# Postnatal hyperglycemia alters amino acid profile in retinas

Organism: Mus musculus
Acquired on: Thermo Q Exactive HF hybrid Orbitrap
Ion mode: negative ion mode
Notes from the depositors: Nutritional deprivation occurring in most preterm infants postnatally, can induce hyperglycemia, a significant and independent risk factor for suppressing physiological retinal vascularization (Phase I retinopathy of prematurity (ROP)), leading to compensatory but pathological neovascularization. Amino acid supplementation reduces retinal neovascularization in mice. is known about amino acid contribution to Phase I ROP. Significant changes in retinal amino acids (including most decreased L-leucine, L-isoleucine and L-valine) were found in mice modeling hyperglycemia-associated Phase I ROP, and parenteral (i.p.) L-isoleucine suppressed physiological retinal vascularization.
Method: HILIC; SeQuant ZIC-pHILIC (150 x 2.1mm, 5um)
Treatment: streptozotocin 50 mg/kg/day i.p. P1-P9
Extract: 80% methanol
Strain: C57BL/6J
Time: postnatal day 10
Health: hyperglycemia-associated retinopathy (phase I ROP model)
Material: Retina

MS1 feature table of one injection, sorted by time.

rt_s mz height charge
455 105.0446 3.8e4 -
455 149.0459 3.7e4 -
455 97.0395 3.1e4 -
455 134.0711 3.0e4 -
455 90.0085 2.9e4 -
455 187.0613 2.8e4 -
455 198.0776 2.7e4 -
455 216.0884 2.4e4 -
455 478.1610 2.4e4 -
455 161.0458 2.2e4 -
455 84.0191 2.0e4 -
455 146.0712 1.9e4 -
455 69.0082 1.8e4 -
455 104.0241 1.8e4 -
455 126.0297 1.7e4 -
455 108.0554 1.6e4 -
455 210.0776 1.6e4 -
457 202.1076 1.2e5 1
457 160.0968 9.0e4 -
457 204.0868 6.5e4 -
457 94.9629 3.2e4 -
457 220.1183 2.8e4 -
457 423.0903 2.2e4 -
457 129.0312 2.1e4 -
457 281.0885 2.0e4 -
457 387.1236 1.8e4 -
457 527.1540 1.7e4 -
458 89.0083 7.9e4 -
458 158.1175 7.3e4 -
458 214.8308 7.1e4 -
458 128.0085 5.5e4 -
458 128.0608 5.0e4 -
458 93.0177 4.5e4 -
458 738.2709 3.8e4 1
458 323.0306 2.6e4 -
458 116.9273 1.9e4 -
458 307.1045 1.9e4 -
460 803.2361 7.0e4 1
460 136.0271 6.7e4 -
460 128.0602 5.9e4 -
460 135.0586 4.8e4 -
460 135.0009 3.2e4 -
460 299.0911 2.9e4 -
460 190.0725 2.3e4 -
460 267.3110 2.2e4 -
460 230.0684 1.6e4 -
460 773.2532 1.6e4 -
461 557.1361 1.4e5 1
461 137.0232 8.7e4 -
461 149.0443 3.2e4 -
461 492.1710 1.9e4 -
461 760.2525 1.7e4 -
462 301.9999 3.9e4 -
462 147.0286 2.2e4 -
462 269.0731 1.9e4 -
462 222.8549 1.7e4 -
463 139.0501 1.1e5 1
463 825.2181 3.5e4 1
463 135.0576 2.7e4 -
463 411.0562 1.9e4 -
463 239.1395 1.7e4 -
465 303.0496 1.9e4 -
465 352.0586 1.9e4 -
465 579.1183 1.8e4 -
466 253.0495 8.5e4 1
466 652.2338 2.1e4 -
466 259.0727 1.6e4 -
468 280.0857 5.8e4 -
468 455.1530 5.2e4 -
468 388.1360 4.5e4 1
468 94.9963 3.5e4 -
469 384.1522 1.2e5 1
469 145.0508 9.7e4 -
469 163.0615 9.3e4 -
469 329.0475 4.3e4 -
469 157.0509 3.8e4 -
469 674.2157 1.8e4 -
471 406.1340 4.4e4 -
471 412.1107 4.3e4 -
471 394.9855 3.4e4 -
471 182.0118 2.5e4 -
471 468.1345 2.1e4 -
471 140.0705 1.9e4 -
472 414.1264 2.9e4 -
474 96.9762 9.8e4 -
474 169.0972 7.2e4 1
474 220.0277 1.7e4 -
474 349.0885 1.6e4 -
475 103.9977 9.1e4 -
475 217.8351 8.6e4 -
475 199.0715 7.8e4 -
475 316.7387 6.5e4 -
475 192.0326 4.5e4 -
475 82.0286 4.2e4 -
475 278.1241 2.9e4 -
475 351.1043 2.5e4 -
477 145.0509 1.1e5 -
477 133.0508 4.7e4 -
477 188.9044 4.4e4 -
477 159.0666 3.5e4 -
